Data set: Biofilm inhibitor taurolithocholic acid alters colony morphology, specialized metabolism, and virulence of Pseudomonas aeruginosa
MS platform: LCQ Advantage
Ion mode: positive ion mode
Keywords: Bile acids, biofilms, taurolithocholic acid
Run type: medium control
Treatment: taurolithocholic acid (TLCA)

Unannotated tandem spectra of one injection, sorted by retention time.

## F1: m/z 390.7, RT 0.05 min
112.7 4
149.1 100
166.9 25
260.5 6
278.7 32

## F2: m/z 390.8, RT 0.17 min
149.0 100
166.7 44
259.0 4
260.6 25
277.3 15
278.7 100

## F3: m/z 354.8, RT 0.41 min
266.8 31
268.7 13
284.8 100
291.8 10
296.0 7
302.4 8

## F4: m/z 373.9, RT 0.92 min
270.9 13
286.9 12
287.7 12
355.4 3
356.1 6
356.8 100
357.8 69

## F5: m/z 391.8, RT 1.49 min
126.5 5
149.0 100
166.1 13
166.8 56
167.8 3
251.1 14
259.8 10
260.6 8
277.7 4
278.8 83
279.7 14

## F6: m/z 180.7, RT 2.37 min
104.9 12
121.9 7
122.8 9
124.9 5
146.7 5
147.8 8
148.7 17
151.2 2
152.8 43
162.9 100
164.0 13
166.5 10
180.9 20

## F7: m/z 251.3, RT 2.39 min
120.0 10
136.9 49
165.7 41
178.0 22
186.6 8
195.1 8
207.0 8
223.0 99
224.3 16
233.1 52
234.0 62
236.6 27
240.0 17
251.0 100

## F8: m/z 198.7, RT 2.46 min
117.9 7
138.8 7
140.8 9
151.9 8
152.6 21
153.5 8
163.2 15
166.0 12
166.9 10
168.8 28
179.3 6
180.8 100
182.0 9
183.7 29

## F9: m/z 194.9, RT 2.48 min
132.9 53
136.7 7
153.1 15
159.7 8
161.6 45
162.8 59
166.4 11
176.0 10
176.8 64
178.1 16
179.6 100
180.4 35
186.4 21
195.3 10

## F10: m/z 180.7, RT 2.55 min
105.0 22
106.7 7
120.9 21
122.9 65
124.8 25
134.7 20
137.9 12
148.7 59
153.0 21
161.5 17
162.8 100
165.5 11
166.3 8
181.0 54

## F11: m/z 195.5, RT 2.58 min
88.9 8
106.9 21
138.8 19
150.8 15
152.6 62
159.0 47
159.9 30
161.1 14
162.8 82
163.7 53
176.7 50
177.9 43
180.5 100
181.2 28

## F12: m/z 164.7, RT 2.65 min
89.5 7
102.9 10
105.1 25
117.9 17
119.8 28
122.0 7
129.0 14
131.6 7
133.0 49
133.8 37
136.5 13
146.5 24
149.7 56
150.6 100

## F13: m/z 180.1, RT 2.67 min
71.8 9
81.0 10
97.2 12
104.7 7
105.9 20
122.9 11
124.1 7
124.9 12
147.4 8
149.0 22
152.8 15
162.1 30
162.8 100
165.7 3

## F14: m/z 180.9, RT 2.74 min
81.0 21
93.9 23
96.8 22
104.6 56
105.9 24
106.7 48
122.8 84
124.9 34
148.8 58
152.1 26
162.0 18
162.8 93
166.8 100
181.2 100

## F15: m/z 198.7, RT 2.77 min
124.8 22
135.0 31
140.8 17
149.0 11
150.6 22
152.9 25
153.8 21
155.7 9
162.8 18
166.7 24
179.7 53
180.9 100
184.5 53
188.8 25

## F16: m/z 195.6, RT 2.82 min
82.8 11
132.5 17
148.8 11
150.7 31
162.6 19
163.8 81
165.8 6
167.1 6
167.9 11
176.9 30
178.7 17
179.9 20
180.6 100
181.6 66

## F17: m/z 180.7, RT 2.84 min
86.1 5
89.0 11
104.8 16
108.0 8
134.6 4
148.5 13
152.3 17
153.0 9
162.9 100
163.6 3
165.2 8
180.7 5

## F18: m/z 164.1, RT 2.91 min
86.9 8
89.8 8
105.0 9
106.6 11
117.7 10
119.8 9
123.0 11
131.7 35
133.7 38
135.0 13
144.8 27
146.1 19
149.7 80
164.1 100

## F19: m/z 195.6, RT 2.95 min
88.2 14
88.8 44
132.8 21
138.8 11
150.8 29
158.5 14
162.6 46
163.6 100
166.9 33
176.1 9
177.0 21
179.0 17
180.4 29
181.4 75

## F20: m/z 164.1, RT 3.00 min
99.8 4
103.9 4
106.8 4
107.6 5
119.7 5
120.9 5
130.3 4
131.7 10
133.6 21
135.8 10
144.9 8
146.0 4
149.6 54
164.1 100

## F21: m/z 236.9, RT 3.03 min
135.9 8
146.3 3
151.0 4
162.8 6
163.8 6
173.9 4
190.7 6
191.8 26
201.8 17
218.3 2
218.9 4
219.7 100

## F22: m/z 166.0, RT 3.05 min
119.3 4
120.0 100
139.0 4
148.7 13
150.8 3

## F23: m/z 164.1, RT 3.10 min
88.8 3
105.2 3
106.7 12
116.7 2
117.7 2
118.8 7
119.8 6
131.7 19
133.7 27
144.8 5
145.9 2
149.6 20
150.6 4
164.0 100

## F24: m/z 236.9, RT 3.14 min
136.1 3
163.4 4
164.0 2
173.9 8
190.9 14
191.8 25
201.9 53
205.0 4
208.9 5
218.8 6
219.8 100

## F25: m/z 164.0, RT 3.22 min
82.6 6
89.5 9
100.2 3
104.8 44
105.8 9
106.9 52
116.7 2
131.8 84
133.7 31
144.7 12
145.6 3
146.5 26
149.5 100
164.2 94

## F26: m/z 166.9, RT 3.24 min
104.8 2
119.9 100
121.1 5
139.0 4
148.7 13
152.5 3

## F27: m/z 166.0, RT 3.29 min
104.8 3
120.0 100
120.9 3
139.0 3
147.6 2
148.7 18
150.7 4

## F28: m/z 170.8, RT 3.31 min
70.0 4
84.7 5
97.1 13
107.9 5
109.0 7
110.8 8
134.7 8
138.6 4
142.8 4
151.9 50
152.8 100
155.4 11
156.0 14
170.8 6

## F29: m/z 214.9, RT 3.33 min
117.0 11
126.8 8
134.8 8
138.7 7
157.7 100
158.8 16
161.3 13
168.9 8
177.7 12
195.7 4
196.8 18
197.9 10
200.0 3
215.1 5

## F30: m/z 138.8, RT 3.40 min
78.8 6
93.9 6
111.0 8
119.1 14
120.8 100
124.1 16
125.0 7
